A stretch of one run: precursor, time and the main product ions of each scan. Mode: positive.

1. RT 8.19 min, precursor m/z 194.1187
| 质荷比 | 相对强度 |
| :--- | :--- |
| 82.9489 | 104 |
| 97.0280 | 117 |
| 107.9604 | 86 |
| 109.9673 | 119 |
| 111.0807 | 119 |
| 130.9841 | 119 |
| 133.0919 | 127 |
| 134.9613 | 142 |
| 135.0452 | 158 |
| 151.9520 | 174 |
| 166.9778 | 124 |
| 175.1030 | 96 |
| 176.0548 | 101 |
| 178.1137 | 88 |
| 182.0129 | 114 |
| 182.0975 | 124 |
| 190.9900 | 119 |
| 194.1167 | 1000 |

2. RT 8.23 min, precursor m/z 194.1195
| 质荷比 | 相对强度 |
| :--- | :--- |
| 76.9305 | 82 |
| 88.9912 | 138 |
| 107.9635 | 88 |
| 108.9618 | 90 |
| 109.9611 | 93 |
| 110.9251 | 62 |
| 135.0396 | 82 |
| 151.0746 | 96 |
| 151.9498 | 90 |
| 152.9550 | 88 |
| 153.9461 | 56 |
| 157.0195 | 88 |
| 165.1048 | 116 |
| 166.0155 | 93 |
| 171.9613 | 127 |
| 181.0997 | 102 |
| 186.9823 | 54 |
| 194.1190 | 1000 |

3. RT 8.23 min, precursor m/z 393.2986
| 质荷比 | 相对强度 |
| :--- | :--- |
| 149.0187 | 186 |
| 151.0198 | 257 |
| 162.9993 | 171 |
| 166.9800 | 186 |
| 179.0649 | 176 |
| 214.8685 | 209 |
| 229.9204 | 186 |
| 240.9456 | 157 |
| 240.9779 | 291 |
| 256.9915 | 171 |
| 273.1369 | 209 |
| 299.2036 | 181 |
| 315.1204 | 162 |
| 316.9599 | 205 |
| 322.9711 | 186 |
| 336.8797 | 162 |
| 337.1256 | 162 |
| 393.2972 | 1000 |

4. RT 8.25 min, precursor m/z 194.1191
| 质荷比 | 相对强度 |
| :--- | :--- |
| 98.9876 | 80 |
| 107.0525 | 87 |
| 107.9645 | 87 |
| 113.9416 | 109 |
| 128.9738 | 118 |
| 133.0294 | 90 |
| 134.9672 | 125 |
| 135.0475 | 151 |
| 138.0659 | 170 |
| 151.9501 | 78 |
| 152.9443 | 85 |
| 153.0559 | 90 |
| 153.9560 | 116 |
| 154.9653 | 104 |
| 162.1075 | 104 |
| 188.9581 | 95 |
| 191.9114 | 87 |
| 194.1225 | 1000 |

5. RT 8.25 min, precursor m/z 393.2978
| 质荷比 | 相对强度 |
| :--- | :--- |
| 149.0035 | 105 |
| 158.0299 | 102 |
| 172.9435 | 102 |
| 185.1371 | 102 |
| 187.0329 | 122 |
| 192.8893 | 119 |
| 218.9922 | 97 |
| 231.0509 | 100 |
| 240.9435 | 91 |
| 247.9294 | 91 |
| 254.9995 | 102 |
| 295.0121 | 94 |
| 298.1723 | 91 |
| 335.9668 | 102 |
| 339.0934 | 105 |
| 345.1186 | 111 |
| 379.3120 | 116 |
| 393.3007 | 1000 |

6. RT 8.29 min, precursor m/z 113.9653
| 质荷比 | 相对强度 |
| :--- | :--- |
| 83.0638 | 161 |
| 85.0655 | 132 |
| 88.0234 | 62 |
| 90.9482 | 346 |
| 91.0025 | 284 |
| 92.0040 | 358 |
| 99.9839 | 107 |
| 100.0063 | 333 |
| 102.0225 | 161 |
| 113.9638 | 1000 |

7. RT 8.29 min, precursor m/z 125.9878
| 质荷比 | 相对强度 |
| :--- | :--- |
| 81.0370 | 107 |
| 84.9610 | 1000 |
| 93.0216 | 131 |

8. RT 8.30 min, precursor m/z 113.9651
| 质荷比 | 相对强度 |
| :--- | :--- |
| 79.9977 | 160 |
| 84.9608 | 148 |
| 86.9942 | 190 |
| 89.9643 | 135 |
| 90.9466 | 143 |
| 91.0021 | 451 |
| 92.0023 | 426 |
| 94.0028 | 46 |
| 100.0062 | 84 |
| 100.9451 | 80 |
| 112.0303 | 173 |
| 113.9672 | 1000 |

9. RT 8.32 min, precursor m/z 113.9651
| 质荷比 | 相对强度 |
| :--- | :--- |
| 90.9538 | 99 |
| 91.0024 | 410 |
| 100.0089 | 321 |
| 102.0061 | 130 |
| 113.9650 | 1000 |

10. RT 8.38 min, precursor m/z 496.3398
| 质荷比 | 相对强度 |
| :--- | :--- |
| 104.1100 | 275 |
| 157.0197 | 148 |
| 184.0751 | 1000 |
| 185.0775 | 258 |
| 247.0876 | 275 |
| 312.9095 | 197 |
| 330.0489 | 153 |
| 331.0287 | 140 |
| 351.1229 | 140 |
| 354.1933 | 157 |
| 378.1628 | 188 |
| 378.8617 | 170 |
| 378.9004 | 140 |
| 388.9020 | 148 |
| 401.2498 | 157 |
| 416.2607 | 140 |
| 421.2718 | 144 |
| 478.3351 | 148 |

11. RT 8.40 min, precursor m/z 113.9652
| 质荷比 | 相对强度 |
| :--- | :--- |
| 81.9944 | 119 |
| 83.0603 | 81 |
| 90.9486 | 398 |
| 91.0053 | 491 |
| 92.0027 | 326 |
| 99.0053 | 51 |
| 101.0021 | 165 |
| 102.0134 | 127 |
| 108.9614 | 153 |
| 113.9651 | 1000 |

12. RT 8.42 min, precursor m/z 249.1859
| 质荷比 | 相对强度 |
| :--- | :--- |
| 112.9785 | 154 |
| 133.0621 | 145 |
| 137.0560 | 128 |
| 149.0182 | 179 |
| 161.0520 | 107 |
| 175.0801 | 218 |
| 177.0076 | 214 |
| 181.0326 | 124 |
| 186.9248 | 120 |
| 191.0705 | 171 |
| 192.9171 | 158 |
| 193.1251 | 269 |
| 194.9177 | 137 |
| 205.0021 | 175 |
| 218.9942 | 209 |
| 221.9846 | 222 |
| 233.1446 | 120 |
| 249.1855 | 1000 |

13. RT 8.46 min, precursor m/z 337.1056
| 质荷比 | 相对强度 |
| :--- | :--- |
| 80.9496 | 213 |
| 84.0843 | 127 |
| 131.0101 | 148 |
| 169.0190 | 134 |
| 179.1087 | 120 |
| 184.8876 | 127 |
| 191.1055 | 120 |
| 196.9244 | 113 |
| 206.0588 | 120 |
| 244.9132 | 113 |
| 246.0175 | 124 |
| 278.2037 | 134 |
| 289.1012 | 144 |
| 298.9703 | 127 |
| 313.0619 | 137 |
| 331.2151 | 124 |
| 335.2486 | 182 |
| 337.1009 | 1000 |

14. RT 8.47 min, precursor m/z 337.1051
| 质荷比 | 相对强度 |
| :--- | :--- |
| 111.1209 | 184 |
| 113.0985 | 159 |
| 114.9498 | 169 |
| 128.1104 | 164 |
| 130.9391 | 174 |
| 137.0623 | 213 |
| 149.1342 | 266 |
| 153.0904 | 217 |
| 157.0169 | 193 |
| 168.9734 | 193 |
| 203.0076 | 174 |
| 213.1158 | 217 |
| 247.1761 | 213 |
| 267.1650 | 179 |
| 271.9293 | 203 |
| 303.3300 | 246 |
| 331.2249 | 271 |
| 337.1037 | 1000 |

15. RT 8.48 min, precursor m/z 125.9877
| 质荷比 | 相对强度 |
| :--- | :--- |
| 79.0189 | 83 |
| 84.9616 | 1000 |
| 92.0076 | 129 |
| 97.9945 | 83 |
| 102.9483 | 51 |
| 115.0300 | 111 |
| 115.9631 | 78 |
| 116.0372 | 154 |
| 116.9723 | 61 |

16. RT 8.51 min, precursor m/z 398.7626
| 质荷比 | 相对强度 |
| :--- | :--- |
| 80.9524 | 237 |
| 86.0975 | 205 |
| 168.0439 | 187 |
| 172.1187 | 169 |
| 193.9975 | 173 |
| 215.0738 | 173 |
| 295.1012 | 183 |
| 295.1909 | 219 |
| 311.1905 | 274 |
| 319.1265 | 178 |
| 319.1941 | 173 |
| 334.8469 | 192 |
| 337.2040 | 1000 |
| 379.3130 | 311 |
| 379.7810 | 164 |
| 380.1863 | 169 |
| 384.3433 | 187 |
| 397.1759 | 183 |

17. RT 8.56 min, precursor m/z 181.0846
| 质荷比 | 相对强度 |
| :--- | :--- |
| 95.9758 | 161 |
| 102.9878 | 148 |
| 118.9667 | 143 |
| 122.0590 | 122 |
| 123.0422 | 230 |
| 123.0817 | 170 |
| 124.0174 | 113 |
| 131.9750 | 239 |
| 136.0759 | 191 |
| 138.0685 | 156 |
| 139.9300 | 143 |
| 139.9701 | 196 |
| 140.9055 | 135 |
| 141.9577 | 404 |
| 143.0547 | 165 |
| 157.1877 | 148 |
| 159.9722 | 344 |
| 181.0852 | 1000 |

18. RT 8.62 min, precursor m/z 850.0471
| 质荷比 | 相对强度 |
| :--- | :--- |
| 151.0050 | 81 |
| 210.9214 | 96 |
| 227.9311 | 73 |
| 229.0875 | 64 |
| 245.9355 | 98 |
| 247.9361 | 62 |
| 272.0450 | 65 |
| 320.9130 | 62 |
| 384.1024 | 92 |
| 563.9756 | 84 |
| 675.9819 | 227 |
| 768.9139 | 84 |
| 807.9207 | 71 |
| 807.9968 | 1000 |
| 808.9984 | 279 |
| 810.0007 | 74 |
| 846.5465 | 159 |
| 850.0564 | 345 |

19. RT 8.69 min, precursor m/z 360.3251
| 质荷比 | 相对强度 |
| :--- | :--- |
| 95.0838 | 169 |
| 107.0785 | 178 |
| 119.0870 | 136 |
| 139.0396 | 131 |
| 141.0605 | 169 |
| 152.9452 | 182 |
| 163.0333 | 174 |
| 185.1103 | 153 |
| 200.0248 | 229 |
| 223.0499 | 161 |
| 251.0919 | 174 |
| 300.8708 | 144 |
| 310.9476 | 157 |
| 325.8789 | 127 |
| 339.1176 | 233 |
| 341.2593 | 140 |
| 343.0652 | 140 |
| 360.3227 | 1000 |

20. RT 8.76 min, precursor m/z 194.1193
| 质荷比 | 相对强度 |
| :--- | :--- |
| 106.9937 | 121 |
| 108.9669 | 89 |
| 109.9609 | 57 |
| 121.1040 | 106 |
| 125.0574 | 158 |
| 126.0412 | 80 |
| 133.0674 | 72 |
| 135.0450 | 391 |
| 136.0496 | 106 |
| 138.0660 | 230 |
| 149.0122 | 75 |
| 151.9525 | 161 |
| 154.9664 | 57 |
| 167.0697 | 118 |
| 169.9534 | 132 |
| 171.0101 | 167 |
| 182.1010 | 118 |
| 194.1190 | 1000 |

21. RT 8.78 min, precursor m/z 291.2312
| 质荷比 | 相对强度 |
| :--- | :--- |
| 82.9424 | 106 |
| 120.9725 | 102 |
| 131.0058 | 168 |
| 134.0122 | 95 |
| 140.9211 | 117 |
| 152.0574 | 175 |
| 166.8668 | 117 |
| 173.0148 | 77 |
| 182.0631 | 164 |
| 205.9734 | 91 |
| 210.9539 | 88 |
| 216.0570 | 69 |
| 216.8529 | 109 |
| 232.9902 | 131 |
| 233.9701 | 150 |
| 248.9964 | 182 |
| 287.8444 | 77 |
| 291.2304 | 1000 |

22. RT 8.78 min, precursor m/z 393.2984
| 质荷比 | 相对强度 |
| :--- | :--- |
| 143.9969 | 74 |
| 171.1003 | 89 |
| 180.0112 | 80 |
| 208.0453 | 104 |
| 215.0093 | 77 |
| 252.9734 | 89 |
| 258.9431 | 74 |
| 259.0903 | 114 |
| 263.0006 | 74 |
| 298.1060 | 98 |
| 330.0817 | 144 |
| 344.8613 | 71 |
| 348.7428 | 110 |
| 348.8710 | 147 |
| 354.8833 | 74 |
| 372.8915 | 77 |
| 391.7754 | 107 |
| 393.2968 | 1000 |

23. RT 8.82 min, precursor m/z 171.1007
| 质荷比 | 相对强度 |
| :--- | :--- |
| 84.9602 | 130 |
| 111.0839 | 114 |
| 113.0116 | 39 |
| 121.9585 | 107 |
| 129.9343 | 121 |
| 130.9664 | 150 |
| 131.9319 | 508 |
| 149.9391 | 156 |
| 153.0870 | 117 |
| 167.9555 | 134 |
| 171.1000 | 1000 |

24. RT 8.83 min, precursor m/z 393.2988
| 质荷比 | 相对强度 |
| :--- | :--- |
| 131.0004 | 95 |
| 139.0066 | 83 |
| 204.9492 | 76 |
| 216.9998 | 69 |
| 252.9909 | 80 |
| 262.8753 | 144 |
| 281.1788 | 125 |
| 299.0787 | 85 |
| 302.0882 | 95 |
| 313.0245 | 76 |
| 331.2254 | 85 |
| 337.1540 | 78 |
| 344.9361 | 90 |
| 350.2742 | 78 |
| 361.9081 | 76 |
| 369.8336 | 71 |
| 391.2008 | 118 |
| 393.3038 | 1000 |

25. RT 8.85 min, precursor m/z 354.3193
| 质荷比 | 相对强度 |
| :--- | :--- |
| 85.1032 | 283 |
| 87.0273 | 245 |
| 113.0839 | 142 |
| 117.0775 | 172 |
| 123.0447 | 176 |
| 124.0919 | 153 |
| 131.0764 | 199 |
| 147.0839 | 218 |
| 152.0313 | 153 |
| 199.0976 | 169 |
| 226.9319 | 157 |
| 231.0669 | 165 |
| 235.0552 | 184 |
| 306.8851 | 153 |
| 331.3028 | 1000 |
| 332.3120 | 161 |
| 337.2902 | 226 |
| 352.2431 | 169 |

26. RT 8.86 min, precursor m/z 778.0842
| 质荷比 | 相对强度 |
| :--- | :--- |
| 116.0713 | 174 |
| 135.1214 | 200 |
| 146.9823 | 234 |
| 184.0755 | 736 |
| 185.0789 | 170 |
| 247.1709 | 183 |
| 273.0305 | 183 |
| 316.6604 | 166 |
| 356.8631 | 200 |
| 410.2590 | 179 |
| 444.8888 | 192 |
| 498.8055 | 204 |
| 538.2147 | 162 |
| 565.9388 | 174 |
| 595.4699 | 187 |
| 619.3766 | 170 |
| 693.9854 | 1000 |
| 695.9985 | 170 |

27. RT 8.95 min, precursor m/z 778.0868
| 质荷比 | 相对强度 |
| :--- | :--- |
| 119.0877 | 94 |
| 157.0782 | 97 |
| 184.0751 | 1000 |
| 191.0690 | 87 |
| 205.9266 | 87 |
| 269.9435 | 110 |
| 317.9513 | 97 |
| 477.5701 | 108 |
| 496.2483 | 87 |
| 573.0830 | 92 |
| 597.4823 | 117 |
| 693.9852 | 644 |
| 694.9827 | 216 |
| 697.1146 | 92 |
| 708.4064 | 90 |
| 736.0386 | 143 |
| 737.0665 | 103 |
| 778.0867 | 113 |

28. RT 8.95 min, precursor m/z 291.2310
| 质荷比 | 相对强度 |
| :--- | :--- |
| 131.0711 | 96 |
| 150.0125 | 84 |
| 160.9946 | 84 |
| 161.0258 | 130 |
| 181.0831 | 81 |
| 190.9554 | 112 |
| 210.0147 | 121 |
| 212.0294 | 121 |
| 214.9748 | 127 |
| 228.8374 | 75 |
| 231.1246 | 93 |
| 233.1094 | 121 |
| 247.0820 | 75 |
| 250.9868 | 90 |
| 273.1306 | 81 |
| 279.1448 | 112 |
| 289.2624 | 115 |
| 291.2315 | 1000 |

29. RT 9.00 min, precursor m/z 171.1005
| 质荷比 | 相对强度 |
| :--- | :--- |
| 82.9307 | 86 |
| 97.1016 | 86 |
| 98.9747 | 93 |
| 109.1042 | 58 |
| 109.9552 | 68 |
| 111.0854 | 106 |
| 131.0033 | 76 |
| 131.9351 | 83 |
| 131.9769 | 91 |
| 138.9918 | 71 |
| 147.9472 | 121 |
| 149.9383 | 66 |
| 159.0366 | 93 |
| 171.1027 | 1000 |

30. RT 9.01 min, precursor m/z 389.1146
| 质荷比 | 相对强度 |
| :--- | :--- |
| 149.0427 | 118 |
| 167.0592 | 322 |
| 169.0852 | 128 |
| 172.9912 | 128 |
| 191.0002 | 180 |
| 207.0366 | 637 |
| 209.0305 | 204 |
| 223.0638 | 1000 |
| 225.0444 | 675 |
| 238.9060 | 128 |
| 260.9627 | 128 |
| 267.0012 | 152 |
| 281.0548 | 339 |
| 297.0858 | 197 |
| 299.0695 | 367 |
| 300.0697 | 304 |
| 311.8752 | 138 |
| 351.0587 | 173 |

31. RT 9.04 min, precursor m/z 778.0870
| 质荷比 | 相对强度 |
| :--- | :--- |
| 80.9522 | 128 |
| 137.0560 | 160 |
| 147.0960 | 128 |
| 167.9437 | 171 |
| 184.0767 | 1000 |
| 271.1105 | 132 |
| 284.2091 | 179 |
| 298.9927 | 144 |
| 326.0206 | 156 |
| 431.9396 | 144 |
| 436.8814 | 140 |
| 450.2398 | 152 |
| 501.3676 | 140 |
| 504.2282 | 144 |
| 597.4807 | 132 |
| 693.9876 | 988 |
| 721.4743 | 140 |
| 736.0443 | 416 |

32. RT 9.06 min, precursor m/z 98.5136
| 质荷比 | 相对强度 |
| :--- | :--- |
| 79.0199 | 135 |
| 83.0552 | 66 |
| 86.0045 | 141 |
| 87.0047 | 1000 |
| 87.8884 | 66 |
| 87.9769 | 112 |
| 96.0119 | 671 |

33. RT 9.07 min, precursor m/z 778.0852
| 质荷比 | 相对强度 |
| :--- | :--- |
| 82.0756 | 211 |
| 125.0008 | 164 |
| 125.0165 | 100 |
| 125.9904 | 120 |
| 172.9915 | 98 |
| 184.0734 | 1000 |
| 207.9595 | 113 |
| 208.9212 | 98 |
| 248.8143 | 135 |
| 318.8592 | 103 |
| 370.8116 | 105 |
| 575.5087 | 154 |
| 693.9926 | 453 |
| 694.9924 | 184 |
| 721.4810 | 181 |
| 730.0151 | 108 |
| 736.0214 | 123 |
| 775.5910 | 150 |

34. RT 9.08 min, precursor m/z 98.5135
| 质荷比 | 相对强度 |
| :--- | :--- |
| 77.9999 | 121 |
| 86.0075 | 160 |
| 87.0058 | 1000 |
| 88.0047 | 300 |
| 96.0096 | 244 |
| 96.1285 | 52 |

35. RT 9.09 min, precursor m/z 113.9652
| 质荷比 | 相对强度 |
| :--- | :--- |
| 80.9349 | 111 |
| 81.9975 | 157 |
| 90.0349 | 227 |
| 90.9483 | 677 |
| 91.0017 | 1000 |
| 91.9988 | 207 |
| 97.0629 | 157 |
| 100.0068 | 207 |
| 113.9653 | 763 |

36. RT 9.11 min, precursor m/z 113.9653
| 质荷比 | 相对强度 |
| :--- | :--- |
| 83.0622 | 230 |
| 90.9483 | 342 |
| 91.0033 | 1000 |
| 92.0004 | 497 |
| 92.9996 | 75 |
| 100.0077 | 441 |
| 100.9417 | 180 |
| 102.9562 | 130 |
| 113.9667 | 813 |

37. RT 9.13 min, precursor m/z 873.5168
| 质荷比 | 相对强度 |
| :--- | :--- |
| 147.0024 | 65 |
| 184.0757 | 74 |
| 288.1523 | 85 |
| 337.1982 | 61 |
| 362.9202 | 61 |
| 395.9152 | 67 |
| 447.2517 | 69 |
| 525.2565 | 67 |
| 532.0008 | 61 |
| 561.6370 | 119 |
| 742.2067 | 67 |
| 751.0432 | 76 |
| 801.4551 | 76 |
| 802.4296 | 76 |
| 807.1288 | 74 |
| 828.5245 | 63 |
| 869.5629 | 116 |
| 873.5233 | 1000 |

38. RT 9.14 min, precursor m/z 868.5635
| 质荷比 | 相对强度 |
| :--- | :--- |
| 133.0898 | 210 |
| 199.0556 | 155 |
| 211.0325 | 144 |
| 234.1973 | 148 |
| 268.0271 | 155 |
| 271.1518 | 369 |
| 282.8277 | 148 |
| 282.9417 | 140 |
| 361.1990 | 155 |
| 399.2671 | 162 |
| 478.2911 | 151 |
| 502.3284 | 192 |
| 625.0096 | 148 |
| 763.7391 | 155 |
| 826.5712 | 148 |
| 858.5167 | 155 |
| 865.5179 | 184 |
| 868.5628 | 1000 |

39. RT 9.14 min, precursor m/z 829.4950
| 质荷比 | 相对强度 |
| :--- | :--- |
| 164.0189 | 30 |
| 166.0622 | 33 |
| 166.0865 | 42 |
| 183.0650 | 32 |
| 184.0748 | 84 |
| 210.8568 | 34 |
| 242.0398 | 36 |
| 369.1166 | 38 |
| 376.3005 | 43 |
| 491.1589 | 32 |
| 491.2694 | 44 |
| 579.3008 | 31 |
| 595.2966 | 32 |
| 647.4974 | 36 |
| 678.2338 | 33 |
| 801.5176 | 40 |
| 825.5313 | 52 |
| 829.4882 | 1000 |

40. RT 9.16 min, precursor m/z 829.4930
| 质荷比 | 相对强度 |
| :--- | :--- |
| 89.0610 | 47 |
| 123.1213 | 48 |
| 131.0855 | 54 |
| 170.0912 | 30 |
| 184.0742 | 28 |
| 199.0612 | 30 |
| 245.0898 | 26 |
| 271.1497 | 29 |
| 316.1457 | 25 |
| 366.9162 | 41 |
| 463.2153 | 30 |
| 464.1467 | 28 |
| 595.2896 | 28 |
| 769.6806 | 27 |
| 825.5366 | 59 |
| 825.6148 | 25 |
| 826.5393 | 47 |
| 829.4940 | 1000 |

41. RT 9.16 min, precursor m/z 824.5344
| 质荷比 | 相对强度 |
| :--- | :--- |
| 87.0458 | 87 |
| 133.0887 | 80 |
| 147.0853 | 124 |
| 152.0691 | 124 |
| 163.0166 | 80 |
| 170.0934 | 94 |
| 191.1150 | 96 |
| 233.1900 | 124 |
| 259.2078 | 80 |
| 269.1505 | 84 |
| 421.9533 | 94 |
| 491.2510 | 134 |
| 625.2412 | 98 |
| 659.3701 | 87 |
| 690.0178 | 87 |
| 822.0305 | 136 |
| 822.4777 | 101 |
| 824.5369 | 1000 |

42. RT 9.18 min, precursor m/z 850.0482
| 质荷比 | 相对强度 |
| :--- | :--- |
| 225.9325 | 50 |
| 245.9341 | 103 |
| 248.9180 | 85 |
| 299.9313 | 44 |
| 329.9748 | 50 |
| 488.2128 | 45 |
| 675.9951 | 53 |
| 808.0010 | 1000 |
| 809.0123 | 236 |
| 850.0411 | 190 |

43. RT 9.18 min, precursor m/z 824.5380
| 质荷比 | 相对强度 |
| :--- | :--- |
| 104.1094 | 388 |
| 107.9685 | 359 |
| 118.0757 | 524 |
| 137.0935 | 350 |
| 145.0306 | 495 |
| 148.0881 | 417 |
| 267.8662 | 359 |
| 268.0786 | 437 |
| 285.7813 | 437 |
| 321.2485 | 515 |
| 455.2418 | 388 |
| 552.2299 | 417 |
| 681.5822 | 388 |
| 692.9958 | 388 |
| 703.6703 | 350 |
| 783.5918 | 379 |
| 822.0058 | 748 |
| 824.5400 | 1000 |

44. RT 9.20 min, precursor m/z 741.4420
| 质荷比 | 相对强度 |
| :--- | :--- |
| 139.0761 | 20 |
| 184.0712 | 19 |
| 200.0986 | 22 |
| 271.1149 | 33 |
| 315.1757 | 19 |
| 321.2390 | 20 |
| 402.0982 | 27 |
| 403.1969 | 40 |
| 419.2616 | 21 |
| 423.9999 | 19 |
| 463.2168 | 22 |
| 508.2347 | 21 |
| 509.3326 | 21 |
| 512.7370 | 19 |
| 599.2469 | 18 |
| 737.4873 | 48 |
| 738.4974 | 56 |
| 741.4396 | 1000 |

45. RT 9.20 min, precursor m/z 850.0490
| 质荷比 | 相对强度 |
| :--- | :--- |
| 184.0724 | 77 |
| 198.8664 | 60 |
| 209.0609 | 52 |
| 228.9071 | 66 |
| 245.9365 | 81 |
| 339.9405 | 61 |
| 340.9345 | 67 |
| 396.8982 | 54 |
| 413.7920 | 52 |
| 431.9469 | 61 |
| 451.9593 | 76 |
| 532.3124 | 51 |
| 583.9697 | 65 |
| 655.9548 | 76 |
| 808.0040 | 1000 |
| 809.0066 | 234 |
| 848.4660 | 96 |
| 850.0480 | 213 |

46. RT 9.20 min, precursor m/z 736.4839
| 质荷比 | 相对强度 |
| :--- | :--- |
| 86.0966 | 96 |
| 133.0865 | 97 |
| 134.0875 | 59 |
| 149.0993 | 81 |
| 184.0770 | 163 |
| 185.0792 | 146 |
| 205.1071 | 59 |
| 233.1895 | 110 |
| 277.2148 | 193 |
| 290.0957 | 53 |
| 315.1393 | 86 |
| 403.1951 | 80 |
| 491.2359 | 53 |
| 507.2356 | 58 |
| 507.9699 | 62 |
| 719.4724 | 73 |
| 726.4522 | 57 |
| 736.4863 | 1000 |

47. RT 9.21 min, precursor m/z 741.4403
| 质荷比 | 相对强度 |
| :--- | :--- |
| 83.0885 | 16 |
| 167.1401 | 14 |
| 169.0824 | 13 |
| 170.0529 | 13 |
| 184.0746 | 23 |
| 227.1267 | 12 |
| 229.0832 | 15 |
| 243.0973 | 20 |
| 271.1123 | 24 |
| 315.1723 | 12 |
| 326.7747 | 16 |
| 381.2314 | 19 |
| 516.0855 | 14 |
| 669.3386 | 14 |
| 715.9647 | 13 |
| 737.4870 | 13 |
| 738.4911 | 28 |
| 741.4414 | 1000 |

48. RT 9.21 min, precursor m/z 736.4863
| 质荷比 | 相对强度 |
| :--- | :--- |
| 89.0620 | 93 |
| 119.8688 | 90 |
| 121.0668 | 161 |
| 131.0771 | 115 |
| 133.0866 | 258 |
| 147.0813 | 161 |
| 170.0565 | 93 |
| 184.0743 | 328 |
| 233.1955 | 379 |
| 277.2032 | 106 |
| 339.2226 | 97 |
| 344.0639 | 95 |
| 508.2709 | 90 |
| 611.0763 | 181 |
| 692.1213 | 108 |
| 730.8374 | 90 |
| 733.6042 | 95 |
| 736.4877 | 1000 |

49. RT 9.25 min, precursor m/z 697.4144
| 质荷比 | 相对强度 |
| :--- | :--- |
| 103.0964 | 12 |
| 123.0424 | 16 |
| 125.0585 | 15 |
| 149.0947 | 12 |
| 184.0663 | 12 |
| 253.1526 | 15 |
| 259.1336 | 13 |
| 309.0344 | 12 |
| 321.0022 | 13 |
| 326.9851 | 12 |
| 331.1742 | 17 |
| 335.0353 | 15 |
| 360.1754 | 14 |
| 362.8254 | 12 |
| 693.4559 | 32 |
| 694.4705 | 41 |
| 695.4802 | 28 |
| 697.4162 | 1000 |

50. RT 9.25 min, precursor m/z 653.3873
| 质荷比 | 相对强度 |
| :--- | :--- |
| 135.0772 | 14 |
| 163.0167 | 14 |
| 171.0086 | 15 |
| 184.0733 | 22 |
| 228.1299 | 19 |
| 283.8145 | 14 |
| 331.1374 | 22 |
| 339.9075 | 14 |
| 398.1990 | 15 |
| 403.1924 | 16 |
| 407.7656 | 15 |
| 408.2552 | 14 |
| 423.1103 | 16 |
| 528.1949 | 16 |
| 581.2861 | 22 |
| 640.6031 | 18 |
| 650.4379 | 56 |
| 653.3863 | 1000 |

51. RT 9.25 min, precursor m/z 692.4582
| 质荷比 | 相对强度 |
| :--- | :--- |
| 89.0622 | 130 |
| 181.0875 | 116 |
| 184.0708 | 136 |
| 186.0793 | 113 |
| 193.1198 | 122 |
| 233.1886 | 244 |
| 237.1718 | 116 |
| 241.0805 | 119 |
| 277.2175 | 167 |
| 293.1510 | 210 |
| 400.7782 | 127 |
| 445.2307 | 113 |
| 447.2248 | 153 |
| 461.1556 | 116 |
| 597.5874 | 116 |
| 603.4062 | 125 |
| 675.4135 | 113 |
| 692.4562 | 1000 |

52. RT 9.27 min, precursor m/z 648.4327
| 质荷比 | 相对强度 |
| :--- | :--- |
| 89.0609 | 94 |
| 113.1312 | 34 |
| 133.0888 | 44 |
| 165.0935 | 103 |
| 167.1014 | 42 |
| 177.1234 | 34 |
| 183.1008 | 38 |
| 233.1977 | 51 |
| 261.1520 | 39 |
| 321.2330 | 70 |
| 329.1572 | 39 |
| 353.1198 | 38 |
| 403.1926 | 46 |
| 419.1811 | 43 |
| 454.3380 | 40 |
| 464.9153 | 37 |
| 587.1434 | 37 |
| 648.4294 | 1000 |

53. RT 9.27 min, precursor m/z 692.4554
| 质荷比 | 相对强度 |
| :--- | :--- |
| 140.0446 | 185 |
| 165.0897 | 162 |
| 174.1057 | 198 |
| 206.1130 | 162 |
| 209.1194 | 176 |
| 211.1390 | 198 |
| 233.1867 | 360 |
| 259.2088 | 171 |
| 277.2141 | 554 |
| 278.2221 | 266 |
| 292.8431 | 176 |
| 344.8411 | 180 |
| 352.8829 | 180 |
| 459.2909 | 171 |
| 463.7517 | 198 |
| 465.2526 | 171 |
| 656.6796 | 185 |
| 692.4632 | 1000 |

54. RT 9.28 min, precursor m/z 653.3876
| 质荷比 | 相对强度 |
| :--- | :--- |
| 132.0900 | 21 |
| 139.0064 | 19 |
| 146.9640 | 19 |
| 155.0269 | 22 |
| 183.0661 | 19 |
| 215.8619 | 20 |
| 225.9277 | 24 |
| 267.1696 | 21 |
| 271.1668 | 22 |
| 310.9296 | 20 |
| 389.0281 | 20 |
| 391.8667 | 23 |
| 395.1871 | 18 |
| 524.7568 | 19 |
| 607.2450 | 20 |
| 650.4390 | 56 |
| 651.4538 | 28 |
| 653.3862 | 1000 |

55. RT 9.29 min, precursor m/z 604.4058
| 质荷比 | 相对强度 |
| :--- | :--- |
| 121.0640 | 81 |
| 125.0000 | 46 |
| 133.0882 | 44 |
| 139.0393 | 70 |
| 160.9727 | 49 |
| 162.9469 | 77 |
| 163.1116 | 76 |
| 165.0957 | 78 |
| 206.1098 | 44 |
| 207.1381 | 55 |
| 233.1941 | 58 |
| 277.2147 | 71 |
| 337.2157 | 54 |
| 338.1895 | 54 |
| 391.1055 | 46 |
| 559.3879 | 93 |
| 560.3853 | 120 |
| 604.4072 | 1000 |

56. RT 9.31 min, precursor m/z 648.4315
| 质荷比 | 相对强度 |
| :--- | :--- |
| 99.0471 | 114 |
| 107.0882 | 150 |
| 111.0827 | 123 |
| 121.0646 | 132 |
| 133.0389 | 179 |
| 146.0934 | 158 |
| 184.0706 | 111 |
| 233.1925 | 293 |
| 254.9017 | 117 |
| 280.1656 | 111 |
| 315.1403 | 120 |
| 337.2033 | 147 |
| 371.2166 | 129 |
| 582.1324 | 123 |
| 590.3515 | 138 |
| 606.6402 | 117 |
| 632.4114 | 126 |
| 648.4396 | 1000 |

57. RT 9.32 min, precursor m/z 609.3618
| 质荷比 | 相对强度 |
| :--- | :--- |
| 119.0919 | 28 |
| 136.0912 | 36 |
| 155.0058 | 30 |
| 156.0327 | 21 |
| 178.9792 | 27 |
| 201.1104 | 29 |
| 203.1078 | 23 |
| 423.7918 | 23 |
| 442.9826 | 29 |
| 455.6744 | 23 |
| 477.8677 | 23 |
| 484.8156 | 24 |
| 537.1337 | 32 |
| 552.2386 | 26 |
| 563.3561 | 40 |
| 567.8428 | 30 |
| 593.8275 | 29 |
| 609.3611 | 1000 |

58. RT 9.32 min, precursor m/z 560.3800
| 质荷比 | 相对强度 |
| :--- | :--- |
| 121.0655 | 109 |
| 133.0892 | 69 |
| 155.1107 | 85 |
| 179.1215 | 85 |
| 227.0940 | 115 |
| 233.1911 | 232 |
| 277.2194 | 184 |
| 302.1077 | 72 |
| 304.9503 | 70 |
| 315.1418 | 69 |
| 327.0742 | 80 |
| 337.2000 | 80 |
| 403.2319 | 173 |
| 404.2368 | 123 |
| 471.5763 | 99 |
| 496.0306 | 77 |
| 515.3479 | 91 |
| 560.3777 | 1000 |

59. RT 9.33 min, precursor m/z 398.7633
| 质荷比 | 相对强度 |
| :--- | :--- |
| 125.0205 | 138 |
| 133.0346 | 156 |
| 133.9709 | 166 |
| 139.0110 | 256 |
| 163.0161 | 131 |
| 191.9713 | 114 |
| 199.1427 | 190 |
| 211.0948 | 156 |
| 241.0116 | 125 |
| 269.0276 | 173 |
| 269.1432 | 166 |
| 310.1243 | 128 |
| 320.2005 | 284 |
| 336.3261 | 114 |
| 337.2073 | 1000 |
| 339.2239 | 190 |
| 355.2183 | 145 |
| 398.7668 | 277 |

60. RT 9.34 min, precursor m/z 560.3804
| 质荷比 | 相对强度 |
| :--- | :--- |
| 89.0623 | 161 |
| 107.9471 | 127 |
| 121.0668 | 142 |
| 133.0871 | 96 |
| 161.0108 | 96 |
| 177.1341 | 122 |
| 217.0029 | 96 |
| 233.1998 | 98 |
| 235.1317 | 101 |
| 275.2513 | 104 |
| 277.2248 | 197 |
| 337.2072 | 109 |
| 373.1026 | 104 |
| 403.2391 | 96 |
| 463.0272 | 104 |
| 517.9034 | 104 |
| 541.3434 | 119 |
| 560.3759 | 1000 |

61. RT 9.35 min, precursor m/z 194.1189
| 质荷比 | 相对强度 |
| :--- | :--- |
| 95.0186 | 43 |
| 107.9609 | 231 |
| 108.9607 | 161 |
| 111.0871 | 124 |
| 135.0469 | 441 |
| 137.0596 | 110 |
| 138.0724 | 87 |
| 141.9724 | 124 |
| 151.9456 | 194 |
| 152.9329 | 107 |
| 152.9557 | 141 |
| 169.9590 | 64 |
| 171.0194 | 87 |
| 180.9028 | 137 |
| 194.1207 | 1000 |

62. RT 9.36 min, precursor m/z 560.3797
| 质荷比 | 相对强度 |
| :--- | :--- |
| 140.0900 | 118 |
| 200.1042 | 168 |
| 239.0989 | 112 |
| 254.9616 | 109 |
| 277.2116 | 251 |
| 350.0333 | 136 |
| 398.7083 | 165 |
| 411.7723 | 109 |
| 440.8347 | 106 |
| 473.7292 | 121 |
| 478.3334 | 145 |
| 504.5206 | 165 |
| 504.9558 | 121 |
| 515.3584 | 139 |
| 518.0430 | 133 |
| 531.9980 | 171 |
| 536.4867 | 115 |
| 560.3769 | 1000 |

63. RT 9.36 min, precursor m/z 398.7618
| 质荷比 | 相对强度 |
| :--- | :--- |
| 111.1136 | 121 |
| 124.9970 | 129 |
| 137.0384 | 112 |
| 139.0065 | 106 |
| 153.0223 | 118 |
| 195.1013 | 109 |
| 217.1953 | 112 |
| 228.9149 | 126 |
| 317.1877 | 153 |
| 319.1968 | 388 |
| 329.9273 | 106 |
| 331.2105 | 218 |
| 337.2074 | 1000 |
| 339.2229 | 171 |
| 351.2029 | 135 |
| 355.2151 | 271 |
| 357.0807 | 115 |
| 367.1300 | 182 |

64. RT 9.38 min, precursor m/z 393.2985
| 质荷比 | 相对强度 |
| :--- | :--- |
| 115.0368 | 67 |
| 121.9734 | 112 |
| 137.0986 | 73 |
| 157.0178 | 90 |
| 163.1116 | 84 |
| 205.0399 | 109 |
| 228.0414 | 78 |
| 241.0550 | 81 |
| 268.0402 | 140 |
| 313.2057 | 81 |
| 329.1720 | 98 |
| 349.0197 | 92 |
| 349.1881 | 73 |
| 371.1794 | 87 |
| 375.9572 | 73 |
| 388.9576 | 84 |
| 391.2578 | 98 |
| 393.2965 | 1000 |

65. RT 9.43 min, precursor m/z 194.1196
| 质荷比 | 相对强度 |
| :--- | :--- |
| 83.0226 | 65 |
| 97.9897 | 91 |
| 102.0230 | 130 |
| 131.0036 | 80 |
| 133.0670 | 106 |
| 135.0441 | 121 |
| 138.0998 | 156 |
| 152.1234 | 109 |
| 169.1347 | 86 |
| 177.1666 | 77 |
| 178.9899 | 91 |
| 188.1154 | 115 |
| 194.1183 | 1000 |

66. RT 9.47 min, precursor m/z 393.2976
| 质荷比 | 相对强度 |
| :--- | :--- |
| 133.1024 | 563 |
| 152.0594 | 709 |
| 170.0062 | 527 |
| 171.0395 | 527 |
| 181.0827 | 491 |
| 184.0694 | 728 |
| 252.9082 | 509 |
| 258.9346 | 1000 |
| 267.1261 | 563 |
| 273.8939 | 563 |
| 277.1387 | 654 |
| 278.9270 | 509 |
| 287.8724 | 509 |
| 298.9516 | 837 |
| 325.2090 | 509 |
| 332.8331 | 509 |
| 353.2835 | 582 |
| 368.2819 | 927 |

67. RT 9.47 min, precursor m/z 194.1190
| 质荷比 | 相对强度 |
| :--- | :--- |
| 92.9063 | 147 |
| 97.9890 | 94 |
| 107.0530 | 132 |
| 107.9606 | 74 |
| 109.0221 | 82 |
| 121.0319 | 132 |
| 131.0029 | 91 |
| 132.9759 | 82 |
| 135.0451 | 403 |
| 149.0166 | 62 |
| 151.9504 | 94 |
| 152.9728 | 153 |
| 169.9626 | 118 |
| 169.9891 | 150 |
| 170.9471 | 124 |
| 170.9827 | 124 |
| 172.9819 | 82 |
| 194.1179 | 1000 |

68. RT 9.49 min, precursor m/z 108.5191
| 质荷比 | 相对强度 |
| :--- | :--- |
| 78.0014 | 336 |
| 79.0122 | 125 |
| 86.0066 | 289 |
| 87.0050 | 1000 |
| 95.0137 | 129 |
| 95.9643 | 191 |
| 96.0114 | 664 |
| 97.0010 | 152 |
| 98.0190 | 152 |

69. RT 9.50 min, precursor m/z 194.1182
| 质荷比 | 相对强度 |
| :--- | :--- |
| 83.9319 | 126 |
| 107.9595 | 97 |
| 114.9266 | 104 |
| 129.0072 | 164 |
| 133.9292 | 89 |
| 135.0444 | 416 |
| 138.0633 | 112 |
| 150.9416 | 86 |
| 151.9510 | 145 |
| 152.9486 | 82 |
| 164.9873 | 178 |
| 171.9456 | 138 |
| 185.1282 | 108 |
| 194.1166 | 1000 |

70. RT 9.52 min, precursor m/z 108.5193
| 质荷比 | 相对强度 |
| :--- | :--- |
| 78.0005 | 228 |
| 86.0098 | 107 |
| 87.0058 | 1000 |
| 90.9039 | 90 |
| 96.0107 | 194 |
| 98.0157 | 118 |

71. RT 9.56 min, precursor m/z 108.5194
| 质荷比 | 相对强度 |
| :--- | :--- |
| 77.9996 | 312 |
| 86.0075 | 101 |
| 86.9346 | 112 |
| 87.0056 | 1000 |
| 95.0130 | 110 |
| 96.0099 | 175 |
| 96.9996 | 82 |
| 98.0171 | 123 |
| 105.0128 | 115 |

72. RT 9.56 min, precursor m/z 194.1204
| 质荷比 | 相对强度 |
| :--- | :--- |
| 98.9878 | 70 |
| 107.0505 | 135 |
| 135.0489 | 223 |
| 151.9524 | 54 |
| 152.9440 | 85 |
| 167.0688 | 96 |
| 169.9603 | 245 |
| 172.0754 | 107 |
| 175.1104 | 118 |
| 177.0874 | 79 |
| 194.1179 | 1000 |

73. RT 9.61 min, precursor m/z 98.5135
| 质荷比 | 相对强度 |
| :--- | :--- |
| 77.9990 | 164 |
| 87.0049 | 1000 |
| 88.0006 | 150 |
| 96.0113 | 501 |
| 97.0115 | 150 |

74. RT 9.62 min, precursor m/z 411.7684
| 质荷比 | 相对强度 |
| :--- | :--- |
| 86.0980 | 110 |
| 100.0368 | 136 |
| 121.1014 | 110 |
| 137.0563 | 100 |
| 151.0801 | 123 |
| 207.8965 | 126 |
| 211.0089 | 106 |
| 224.9360 | 113 |
| 229.9952 | 120 |
| 261.0577 | 143 |
| 319.1942 | 163 |
| 337.2048 | 1000 |
| 341.2375 | 120 |
| 343.1919 | 106 |
| 373.2219 | 133 |
| 400.2089 | 110 |
| 409.2535 | 133 |
| 411.7743 | 223 |

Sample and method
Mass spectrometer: maXis 4G
Study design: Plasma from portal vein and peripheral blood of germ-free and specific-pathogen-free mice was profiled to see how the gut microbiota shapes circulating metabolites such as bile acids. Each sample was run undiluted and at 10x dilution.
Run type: blank
Project: GF vs SPF murine portal peripheral blood
